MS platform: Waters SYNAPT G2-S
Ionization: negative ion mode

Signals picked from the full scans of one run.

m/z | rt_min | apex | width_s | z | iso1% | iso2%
826.5145 | 6.64 | 3.8e2 | 37 | - | - | -
491.2651 | 6.64 | 3.6e2 | 46 | - | - | -
819.5901 | 6.64 | 3.2e2 | 58 | - | - | -
718.3601 | 6.77 | 2.9e2 | 29 | - | - | -
750.4389 | 6.85 | 7.8e2 | 99 | 2 | 69 | -
258.0861 | 6.85 | 5.8e2 | 41 | - | - | -
480.3092 | 6.85 | 5.7e2 | 63 | - | - | -
503.3023 | 6.85 | 5.6e2 | 75 | - | - | -
570.3132 | 6.85 | 4.7e2 | 37 | - | - | -
327.2342 | 6.85 | 3.7e2 | 46 | - | - | -
824.5064 | 6.85 | 3.7e2 | 54 | - | - | -
790.4980 | 6.85 | 2.7e2 | 37 | - | - | -
634.3389 | 6.91 | 7.2e2 | 121 | - | - | -
338.2107 | 6.91 | 6.0e2 | 29 | - | - | -
221.1197 | 6.91 | 5.6e2 | 46 | - | - | -
178.0517 | 6.91 | 2.9e2 | 34 | - | - | -
639.3405 | 6.91 | 2.8e2 | 22 | - | - | -
643.3222 | 6.99 | 7.7e2 | 37 | - | - | -
341.2070 | 6.99 | 7.4e2 | 78 | - | - | -
493.2644 | 7.05 | 5.6e2 | 61 | - | - | -
463.3072 | 7.13 | 6.2e2 | 32 | - | - | -
840.4520 | 7.13 | 5.8e2 | 104 | - | - | -
379.1237 | 7.13 | 5.8e2 | 58 | - | - | -
545.2614 | 7.13 | 5.3e2 | 20 | - | - | -
815.4377 | 7.13 | 3.2e2 | 75 | - | - | -
599.2856 | 7.19 | 7.9e2 | 16 | - | - | -
183.0119 | 7.19 | 4.6e2 | 46 | - | - | -
826.4974 | 7.25 | 7.7e2 | 54 | - | - | -
395.2063 | 7.25 | 7.2e2 | 17 | - | - | -
639.2769 | 7.25 | 5.4e2 | 34 | - | - | -
638.3364 | 7.25 | 4.5e2 | 37 | - | - | -
828.5082 | 7.33 | 3.9e2 | 66 | - | - | -
744.6140 | 7.33 | 3.3e2 | 49 | - | - | -
710.3989 | 7.39 | 5.3e2 | 46 | - | - | -
555.3192 | 7.39 | 4.2e2 | 17 | - | - | -
235.1364 | 7.39 | 3.9e2 | 25 | - | - | -
825.5468 | 7.47 | 5.1e2 | 25 | - | - | -
757.5595 | 7.47 | 5.0e2 | 95 | - | - | -
719.4142 | 7.47 | 5.0e2 | 17 | - | - | -
789.4748 | 7.47 | 4.8e2 | 49 | - | - | -
249.1528 | 7.53 | 7.9e2 | 37 | - | - | -
818.5926 | 7.53 | 7.8e2 | 37 | - | - | -
844.6090 | 7.53 | 4.6e2 | 78 | - | - | -
830.5287 | 7.53 | 4.5e2 | 46 | - | - | -
778.5430 | 7.61 | 6.4e2 | 53 | - | - | -
817.5686 | 7.61 | 6.3e2 | 41 | - | - | -
753.3888 | 7.61 | 4.7e2 | 25 | - | - | -
393.1398 | 7.61 | 4.0e2 | 46 | - | - | -
703.3997 | 7.67 | 6.8e2 | 58 | - | - | -
796.4692 | 7.67 | 5.9e2 | 46 | - | - | -
736.4041 | 7.67 | 5.7e2 | 37 | - | - | -
297.1524 | 7.67 | 3.6e2 | 24 | - | - | -
776.5611 | 7.73 | 7.6e2 | 66 | - | - | -
619.3226 | 7.73 | 7.5e2 | 87 | - | - | -
788.4655 | 7.73 | 6.6e2 | 82 | 2 | 75 | -
805.4839 | 7.73 | 5.9e2 | 111 | - | - | -
627.3506 | 7.73 | 5.2e2 | 32 | - | - | -
339.1645 | 7.73 | 5.2e2 | 20 | - | - | -
763.4471 | 7.73 | 5.2e2 | 128 | 1 | 72 | -
817.6450 | 7.73 | 4.4e2 | 42 | - | - | -
709.9071 | 7.73 | 3.6e2 | 29 | - | - | -
771.3951 | 7.81 | 7.6e2 | 20 | - | - | -
631.3448 | 7.81 | 7.1e2 | 41 | - | - | -
718.3957 | 7.81 | 6.1e2 | 61 | - | - | -
752.5589 | 7.81 | 5.5e2 | 124 | - | - | -
786.5257 | 7.81 | 5.2e2 | 49 | - | - | -
730.5397 | 7.81 | 5.2e2 | 112 | - | - | -
281.1217 | 7.81 | 4.9e2 | 20 | - | - | -
367.2316 | 7.81 | 4.4e2 | 75 | - | - | -
710.4073 | 7.87 | 7.4e2 | 46 | - | - | -
351.2198 | 7.87 | 6.7e2 | 54 | - | - | -
701.3896 | 7.87 | 4.0e2 | 34 | - | - | -
770.6289 | 7.87 | 3.8e2 | 95 | - | - | -
440.2259 | 7.95 | 3.7e2 | 22 | - | - | -
541.3411 | 8.01 | 8.0e2 | 37 | - | - | -
847.6855 | 8.01 | 6.7e2 | 141 | - | - | -
331.1922 | 8.01 | 5.8e2 | 20 | - | - | -
762.9454 | 8.01 | 5.7e2 | 103 | - | - | -
595.3200 | 8.01 | 5.3e2 | 66 | - | - | -
717.3988 | 8.01 | 5.3e2 | 82 | - | - | -
355.1946 | 8.01 | 5.0e2 | 25 | - | - | -
795.4585 | 8.01 | 4.2e2 | 22 | - | - | -
695.4642 | 8.01 | 4.0e2 | 29 | - | - | -
810.5662 | 8.01 | 3.0e2 | 41 | - | - | -
199.0910 | 8.09 | 7.8e2 | 29 | - | - | -
750.4448 | 8.09 | 7.6e2 | 21 | - | - | -
385.1733 | 8.09 | 7.2e2 | 70 | - | - | -
657.2825 | 8.09 | 5.8e2 | 16 | - | - | -
777.5643 | 8.09 | 3.9e2 | 41 | - | - | -
843.6604 | 8.09 | 3.7e2 | 70 | - | - | -
726.9361 | 8.09 | 3.5e2 | 29 | - | - | -
192.0825 | 8.15 | 6.9e2 | 62 | - | - | -
681.4042 | 8.15 | 6.3e2 | 54 | - | - | -
769.3802 | 8.15 | 6.3e2 | 21 | - | - | -
726.5435 | 8.15 | 3.7e2 | 58 | - | - | -
725.3919 | 8.21 | 6.7e2 | 58 | - | - | -
421.2254 | 8.21 | 6.1e2 | 24 | - | - | -
739.3680 | 8.21 | 4.3e2 | 37 | - | - | -
657.3416 | 8.29 | 3.3e2 | 46 | - | - | -
391.2513 | 8.35 | 5.6e2 | 17 | - | - | -
752.4108 | 8.35 | 3.3e2 | 46 | - | - | -
627.3537 | 8.43 | 5.8e2 | 41 | - | - | -
724.3842 | 8.49 | 4.9e2 | 66 | - | - | -
676.3484 | 8.57 | 5.3e2 | 25 | - | - | -
730.5403 | 8.57 | 4.6e2 | 41 | - | - | -
779.5784 | 8.69 | 5.2e2 | 41 | - | - | -
555.2758 | 8.77 | 7.2e2 | 33 | - | - | -
778.4528 | 8.83 | 5.5e2 | 34 | - | - | -
730.3977 | 8.83 | 5.2e2 | 41 | - | - | -
709.3592 | 8.98 | 7.7e2 | 45 | - | - | -
795.6396 | 8.98 | 7.7e2 | 99 | - | - | -
494.2912 | 8.98 | 7.6e2 | 61 | - | - | -
732.3761 | 8.98 | 7.2e2 | 22 | - | - | -
662.3686 | 8.98 | 6.2e2 | 41 | - | - | -
607.3474 | 8.98 | 6.1e2 | 41 | - | - | -
695.4679 | 9.06 | 7.6e2 | 90 | - | - | -
800.4379 | 9.06 | 6.8e2 | 29 | - | - | -
787.4619 | 9.12 | 6.6e2 | 25 | - | - | -
673.3252 | 9.12 | 6.5e2 | 41 | - | - | -
784.4401 | 9.12 | 6.3e2 | 37 | - | - | -
844.4600 | 9.12 | 6.3e2 | 37 | - | - | -
686.4058 | 9.12 | 6.2e2 | 29 | - | - | -
796.5120 | 9.12 | 5.4e2 | 29 | - | - | -
677.4301 | 9.18 | 6.9e2 | 54 | - | - | -
755.4412 | 9.26 | 8.0e2 | 22 | - | - | -
648.3889 | 9.32 | 7.9e2 | 42 | - | - | -
773.5904 | 9.32 | 7.8e2 | 165 | - | - | -
687.4627 | 9.32 | 7.0e2 | 90 | - | - | -
846.4796 | 9.32 | 6.2e2 | 44 | - | - | -
333.2473 | 9.32 | 5.9e2 | 54 | - | - | -
197.0281 | 9.32 | 4.7e2 | 25 | - | - | -
768.4427 | 9.40 | 7.5e2 | 36 | - | - | -
732.4427 | 9.40 | 6.5e2 | 29 | - | - | -
475.3463 | 9.40 | 5.6e2 | 49 | - | - | -
702.4352 | 9.40 | 5.3e2 | 25 | - | - | -
311.2598 | 9.40 | 4.9e2 | 33 | - | - | -
804.5035 | 9.46 | 7.8e2 | 41 | - | - | -
720.4707 | 9.46 | 7.7e2 | 128 | - | - | -
822.5175 | 9.46 | 6.9e2 | 32 | - | - | -
267.0793 | 9.46 | 5.9e2 | 28 | - | - | -
784.5180 | 9.46 | 5.9e2 | 33 | - | - | -
756.4456 | 9.46 | 5.4e2 | 29 | - | - | -
752.5577 | 9.46 | 5.3e2 | 45 | - | - | -
728.5609 | 9.46 | 4.7e2 | 70 | - | - | -
796.4735 | 9.46 | 4.5e2 | 24 | - | - | -
805.5077 | 9.54 | 7.3e2 | 28 | - | - | -
774.5350 | 9.54 | 6.8e2 | 57 | 1 | 62 | -
723.4971 | 9.54 | 6.3e2 | 32 | - | - | -
718.5361 | 9.54 | 6.3e2 | 57 | - | - | -
736.4920 | 9.54 | 6.2e2 | 58 | - | - | -
758.4616 | 9.54 | 5.3e2 | 20 | - | - | -
752.5260 | 9.54 | 4.7e2 | 37 | - | - | -
772.5159 | 9.54 | 4.0e2 | 57 | - | - | -
405.3038 | 9.65 | 2.8e2 | 28 | - | - | -
761.4793 | 9.73 | 7.3e2 | 77 | - | - | -
393.2677 | 9.73 | 6.8e2 | 13 | - | - | -
449.3130 | 9.73 | 6.2e2 | 56 | - | - | -
319.1954 | 9.73 | 5.7e2 | 52 | - | - | -
669.4516 | 9.73 | 5.6e2 | 56 | - | - | -
102.9318 | 9.73 | 4.7e2 | 17 | - | - | -
216.8541 | 9.73 | 4.6e2 | 21 | - | - | -
178.0507 | 9.73 | 4.6e2 | 20 | - | - | -
830.4851 | 9.73 | 4.0e2 | 25 | - | - | -
792.4850 | 9.79 | 7.8e2 | 50 | - | - | -
832.5448 | 9.79 | 7.4e2 | 40 | - | - | -
775.4952 | 9.79 | 7.2e2 | 28 | - | - | -
843.5215 | 9.79 | 6.1e2 | 25 | 1 | 53 | -
779.4934 | 9.79 | 5.0e2 | 25 | - | - | -
787.4899 | 9.79 | 4.7e2 | 45 | - | - | -
187.0968 | 9.79 | 3.6e2 | 28 | - | - | -
746.4907 | 9.79 | 2.7e2 | 36 | - | - | -
144.9234 | 9.87 | 5.4e2 | 28 | - | - | -
756.4820 | 9.87 | 3.4e2 | 52 | - | - | -
670.4596 | 9.93 | 7.4e2 | 12 | 1 | 47 | -
248.9607 | 9.93 | 4.9e2 | 33 | - | - | -
840.5385 | 9.93 | 4.8e2 | 49 | - | - | -
820.5194 | 9.93 | 4.6e2 | 48 | - | - | -
197.0277 | 9.93 | 4.5e2 | 36 | - | - | -
138.0194 | 9.93 | 2.2e2 | 68 | - | - | -
360.2218 | 10.01 | 7.9e2 | 28 | - | - | -
820.5102 | 10.07 | 4.6e2 | 31 | - | - | -
141.9236 | 10.07 | 2.5e2 | 53 | - | - | -
277.6737 | 10.07 | 2.1e2 | 40 | - | - | -
136.8917 | 10.12 | 7.9e2 | 20 | - | - | -
601.3658 | 10.12 | 6.4e2 | 40 | - | - | -
481.3001 | 10.12 | 5.8e2 | 12 | - | - | -
407.2847 | 10.12 | 5.7e2 | 25 | - | - | -
762.4774 | 10.12 | 3.8e2 | 36 | - | - | -
797.5152 | 10.12 | 3.8e2 | 28 | - | - | -
340.2028 | 10.12 | 3.7e2 | 28 | - | - | -
552.2741 | 10.12 | 3.6e2 | 20 | - | - | -
792.6141 | 10.12 | 3.5e2 | 23 | - | - | -
335.1903 | 10.12 | 3.0e2 | 16 | - | - | -
758.4995 | 10.12 | 2.9e2 | 23 | - | - | -
474.2845 | 10.12 | 2.6e2 | 56 | - | - | -
687.4586 | 10.12 | 1.8e2 | 25 | - | - | -
842.5564 | 10.20 | 8.0e2 | 40 | 1 | 76 | 40
846.5535 | 10.20 | 4.6e2 | 36 | - | - | -
791.5197 | 10.20 | 3.9e2 | 40 | - | - | -
746.5010 | 10.20 | 3.6e2 | 20 | - | - | -
311.8024 | 10.20 | 3.1e2 | 51 | - | - | -
645.3900 | 10.20 | 3.0e2 | 16 | - | - | -
465.3423 | 10.20 | 3.0e2 | 61 | - | - | -
280.1941 | 10.20 | 2.8e2 | 56 | - | - | -
237.0353 | 10.20 | 2.5e2 | 53 | - | - | -
777.4870 | 10.20 | 2.0e2 | 31 | - | - | -
748.5044 | 10.20 | 1.9e2 | 16 | - | - | -
619.4245 | 10.26 | 6.0e2 | 25 | - | - | -
119.0499 | 10.26 | 5.4e2 | 25 | - | - | -
806.5316 | 10.26 | 4.2e2 | 40 | - | - | -
170.9394 | 10.26 | 2.6e2 | 36 | - | - | -
778.5049 | 10.34 | 7.5e2 | 31 | 1 | 71 | -
380.1577 | 10.34 | 5.9e2 | 35 | - | - | -
311.6325 | 10.34 | 4.8e2 | 23 | - | - | -
311.7229 | 10.34 | 4.4e2 | 25 | - | - | -
804.5217 | 10.34 | 3.7e2 | 61 | - | - | -
311.7737 | 10.34 | 3.6e2 | 31 | - | - | -
239.0753 | 10.34 | 3.6e2 | 36 | - | - | -
225.0595 | 10.34 | 3.3e2 | 21 | - | - | -
170.0047 | 10.34 | 1.9e2 | 20 | - | - | -
311.7851 | 10.40 | 4.5e2 | 31 | - | - | -
311.8524 | 10.40 | 4.3e2 | 16 | - | - | -
492.3553 | 10.40 | 2.1e2 | 31 | - | - | -
311.6576 | 10.40 | 2.0e2 | 31 | - | - | -
213.0151 | 10.48 | 6.5e2 | 106 | - | - | -
294.1831 | 10.48 | 3.9e2 | 48 | - | - | -
311.6890 | 10.48 | 3.1e2 | 40 | - | - | -
808.5311 | 10.48 | 3.0e2 | 24 | - | - | -
233.1549 | 10.48 | 2.8e2 | 48 | - | - | -
288.9915 | 10.48 | 2.0e2 | 40 | - | - | -
734.4834 | 10.53 | 7.0e2 | 23 | - | - | -
844.5724 | 10.53 | 1.6e2 | 31 | - | - | -
311.2956 | 10.59 | 7.7e2 | 28 | - | - | -
816.5457 | 10.59 | 7.7e2 | 28 | - | - | -
359.1872 | 10.59 | 4.4e2 | 20 | - | - | -
842.5112 | 10.59 | 2.8e2 | 28 | - | - | -
419.2142 | 10.59 | 2.3e2 | 33 | - | - | -
291.5474 | 10.59 | 1.8e2 | 20 | - | - | -
311.5920 | 10.59 | 1.6e2 | 48 | - | - | -
291.6139 | 10.59 | 1.5e2 | 20 | - | - | -
277.6816 | 10.59 | 1.3e2 | 20 | - | - | -
437.2229 | 10.67 | 5.3e2 | 12 | - | - | -
303.1994 | 10.67 | 3.6e2 | 31 | - | - | -
696.4689 | 10.67 | 2.3e2 | 76 | - | - | -
518.2906 | 10.67 | 2.3e2 | 48 | - | - | -
337.0302 | 10.67 | 2.1e2 | 48 | - | - | -
745.4830 | 10.67 | 2.0e2 | 39 | - | - | -
780.5187 | 10.67 | 1.9e2 | 53 | - | - | -
291.6737 | 10.67 | 1.6e2 | 31 | - | - | -
309.8232 | 10.73 | 4.4e2 | 16 | - | - | -
776.5329 | 10.73 | 3.3e2 | 16 | - | - | -
295.2004 | 10.73 | 2.5e2 | 35 | - | - | -
291.4898 | 10.73 | 1.9e2 | 23 | - | - | -
295.1757 | 10.73 | 1.1e2 | 16 | - | - | -
291.6903 | 10.81 | 1.5e2 | 48 | - | - | -
748.4933 | 10.86 | 7.4e2 | 20 | 1 | 35 | -
419.2094 | 10.86 | 5.4e2 | 28 | - | - | -
812.5415 | 10.86 | 3.8e2 | 31 | - | - | -
291.7218 | 10.86 | 2.4e2 | 43 | - | - | -
439.2790 | 10.86 | 1.2e2 | 24 | - | - | -
774.5089 | 10.94 | 7.8e2 | 16 | 1 | 24 | -
409.3138 | 10.94 | 3.5e2 | 24 | - | - | -
816.5326 | 10.94 | 2.8e2 | 31 | - | - | -
434.2380 | 11.00 | 5.5e2 | 24 | - | - | -
291.8464 | 11.00 | 1.4e2 | 33 | - | - | -
377.2740 | 11.06 | 5.2e2 | 15 | - | - | -
713.4952 | 11.06 | 3.9e2 | 23 | - | - | -
476.2786 | 11.06 | 1.6e2 | 36 | - | - | -
743.4671 | 11.06 | 1.3e2 | 28 | - | - | -
283.1113 | 11.13 | 7.3e2 | 31 | - | - | -
712.4932 | 11.13 | 5.1e2 | 20 | - | - | -
750.5023 | 11.13 | 1.3e2 | 36 | - | - | -
818.5043 | 11.19 | 5.7e2 | 59 | - | - | -
776.5282 | 11.19 | 4.1e2 | 20 | - | - | -
819.5264 | 11.19 | 1.6e2 | 32 | - | - | -
804.5112 | 11.19 | 1.3e2 | 24 | - | - | -
570.3189 | 11.19 | 1.0e2 | 36 | - | - | -
410.2363 | 11.27 | 6.5e2 | 16 | - | - | -
349.2053 | 11.27 | 3.6e2 | 28 | - | - | -
776.5487 | 11.33 | 4.4e2 | 23 | - | - | -
744.5510 | 11.40 | 5.8e2 | 20 | - | - | -
568.9631 | 11.40 | 3.3e2 | 15 | - | - | -
421.8237 | 11.40 | 3.1e2 | 23 | - | - | -
421.6443 | 11.40 | 3.0e2 | 36 | - | - | -
422.2914 | 11.40 | 2.9e2 | 36 | - | - | -
437.2206 | 11.40 | 2.8e2 | 15 | - | - | -
421.6246 | 11.46 | 7.0e2 | 23 | - | - | -
291.0904 | 11.46 | 6.8e2 | 28 | - | - | -
421.6760 | 11.46 | 6.7e2 | 20 | - | - | -
421.8590 | 11.46 | 6.6e2 | 28 | - | - | -
422.9893 | 11.46 | 3.4e2 | 20 | - | - | -
424.0375 | 11.46 | 3.2e2 | 36 | - | - | -
422.3478 | 11.46 | 3.1e2 | 28 | - | - | -
423.0358 | 11.46 | 1.9e2 | 23 | - | - | -
423.9529 | 11.46 | 1.6e2 | 36 | - | - | -
612.9557 | 11.46 | 1.4e2 | 20 | - | - | -
421.9372 | 11.52 | 8.0e2 | 23 | - | - | -
421.6054 | 11.52 | 6.1e2 | 20 | - | - | -
423.0523 | 11.52 | 4.0e2 | 20 | - | - | -
421.5916 | 11.52 | 3.5e2 | 33 | - | - | -
421.5584 | 11.52 | 1.9e2 | 28 | - | - | -
423.3834 | 11.52 | 1.3e2 | 20 | - | - | -
778.5423 | 11.52 | 1.3e2 | 52 | - | - | -
422.5124 | 11.52 | 1.2e2 | 28 | - | - | -
421.8962 | 11.60 | 6.4e2 | 28 | - | - | -
819.5745 | 11.60 | 5.9e2 | 20 | - | - | -
421.5451 | 11.60 | 5.7e2 | 15 | - | - | -
421.7700 | 11.60 | 5.2e2 | 24 | - | - | -
421.6143 | 11.60 | 5.0e2 | 28 | - | - | -
421.6668 | 11.60 | 4.0e2 | 28 | - | - | -
422.8296 | 11.60 | 3.3e2 | 28 | - | - | -
421.8377 | 11.60 | 3.3e2 | 28 | - | - | -
423.0895 | 11.60 | 3.2e2 | 36 | - | - | -
421.4201 | 11.60 | 2.8e2 | 20 | - | - | -
422.9575 | 11.60 | 2.7e2 | 36 | - | - | -
422.9217 | 11.60 | 2.5e2 | 39 | - | - | -
767.5260 | 11.60 | 2.4e2 | 35 | - | - | -
422.1410 | 11.65 | 7.0e2 | 33 | - | - | -
422.0863 | 11.65 | 6.4e2 | 36 | - | - | -
777.5284 | 11.65 | 4.3e2 | 21 | - | - | -
307.1950 | 11.73 | 7.0e2 | 24 | - | - | -
421.4642 | 11.73 | 5.2e2 | 20 | - | - | -
421.6942 | 11.73 | 5.2e2 | 24 | - | - | -
423.0168 | 11.73 | 3.9e2 | 36 | - | - | -
421.4290 | 11.73 | 3.8e2 | 21 | - | - | -
421.5737 | 11.73 | 3.4e2 | 36 | - | - | -
422.3716 | 11.73 | 2.6e2 | 23 | - | - | -
842.5917 | 11.73 | 2.5e2 | 28 | - | - | -
421.1489 | 11.73 | 2.5e2 | 35 | - | - | -
422.4515 | 11.73 | 2.4e2 | 31 | - | - | -
422.7229 | 11.73 | 2.3e2 | 36 | - | - | -
197.0283 | 11.73 | 2.2e2 | 36 | - | - | -
227.1286 | 11.73 | 1.8e2 | 23 | - | - | -
422.4321 | 11.73 | 1.8e2 | 35 | - | - | -
239.0731 | 11.73 | 1.2e2 | 23 | - | - | -
421.2004 | 11.79 | 7.1e2 | 36 | 3 | 77 | -
817.5785 | 11.79 | 5.0e2 | 20 | - | - | -
422.1739 | 11.79 | 4.8e2 | 24 | - | - | -
776.5292 | 11.79 | 3.6e2 | 33 | - | - | -
421.3790 | 11.79 | 2.1e2 | 28 | - | - | -
421.7456 | 11.79 | 1.6e2 | 16 | - | - | -
723.5189 | 11.87 | 5.7e2 | 20 | - | - | -
750.5414 | 11.87 | 2.8e2 | 28 | - | - | -
421.3463 | 11.87 | 2.2e2 | 31 | - | - | -
778.5238 | 11.87 | 1.7e2 | 28 | - | - | -
455.1861 | 11.93 | 4.8e2 | 28 | - | - | -
196.0251 | 11.93 | 1.9e2 | 24 | - | - | -
777.4932 | 11.93 | 1.1e2 | 48 | - | - | -
748.5297 | 11.98 | 6.1e2 | 36 | 1 | 53 | -
817.5573 | 11.98 | 2.5e2 | 28 | - | - | -
817.4892 | 11.98 | 1.3e2 | 41 | - | - | -
736.4930 | 11.98 | 1.1e2 | 52 | - | - | -
724.5251 | 12.06 | 2.2e2 | 28 | - | - | -
778.5396 | 12.06 | 2.0e2 | 56 | - | - | -
820.5638 | 12.06 | 1.7e2 | 21 | - | - | -
719.5441 | 12.06 | 1.1e2 | 20 | - | - | -
779.5563 | 12.12 | 4.0e2 | 33 | - | - | -
785.6519 | 12.12 | 9.3e1 | 28 | - | - | -
239.0669 | 12.20 | 2.4e2 | 48 | - | - | -
776.5174 | 12.20 | 2.1e2 | 23 | - | - | -
815.4876 | 12.20 | 1.1e2 | 28 | - | - | -
138.0195 | 12.20 | 7.4e1 | 16 | - | - | -
774.5455 | 12.25 | 7.2e2 | 28 | 1 | 64 | -
178.0514 | 12.25 | 4.3e2 | 12 | - | - | -
349.2047 | 12.25 | 4.0e2 | 20 | - | - | -
197.9914 | 12.25 | 1.7e2 | 41 | - | - | -
736.5284 | 12.25 | 1.5e2 | 23 | - | - | -
377.2740 | 12.25 | 1.4e2 | 15 | - | - | -
821.5625 | 12.25 | 1.3e2 | 20 | - | - | -
718.5408 | 12.25 | 1.2e2 | 23 | - | - | -
808.5812 | 12.25 | 8.2e1 | 21 | - | - | -
833.6608 | 12.25 | 6.9e1 | 20 | - | - | -
422.2592 | 12.33 | 2.4e2 | 20 | - | - | -
725.5156 | 12.33 | 1.5e2 | 23 | - | - | -
297.1550 | 12.33 | 1.3e2 | 20 | - | - | -
771.6420 | 12.33 | 9.4e1 | 31 | - | - | -
412.2524 | 12.39 | 1.6e2 | 20 | - | - | -
682.5963 | 12.45 | 3.6e2 | 16 | - | - | -
184.0156 | 12.45 | 1.5e2 | 31 | - | - | -
349.2423 | 12.53 | 6.2e2 | 36 | - | - | -
365.2364 | 12.53 | 2.0e2 | 28 | - | - | -
762.4812 | 12.53 | 2.0e2 | 48 | - | - | -
480.3125 | 12.53 | 1.8e2 | 28 | - | - | -
683.5958 | 12.58 | 7.8e2 | 13 | - | - | -
662.9526 | 12.58 | 3.2e2 | 20 | - | - | -
305.2907 | 12.58 | 1.6e2 | 31 | - | - | -
777.5539 | 12.58 | 1.6e2 | 31 | - | - | -
776.5619 | 12.66 | 5.6e2 | 39 | - | - | -
618.9604 | 12.66 | 4.1e2 | 16 | - | - | -
305.8062 | 12.66 | 3.3e2 | 44 | - | - | -
723.4958 | 12.66 | 2.1e2 | 31 | - | - | -
351.0467 | 12.66 | 1.8e2 | 31 | - | - | -
337.0276 | 12.66 | 1.1e2 | 31 | - | - | -
455.1890 | 12.72 | 7.6e2 | 23 | - | - | -
433.3009 | 12.72 | 4.5e2 | 44 | - | - | -
305.8001 | 12.72 | 2.9e2 | 44 | - | - | -
763.4885 | 12.72 | 2.6e2 | 28 | - | - | -
305.7370 | 12.72 | 2.0e2 | 23 | - | - | -
434.2380 | 12.80 | 7.7e2 | 20 | - | - | -
337.1841 | 12.80 | 6.6e2 | 36 | - | - | -
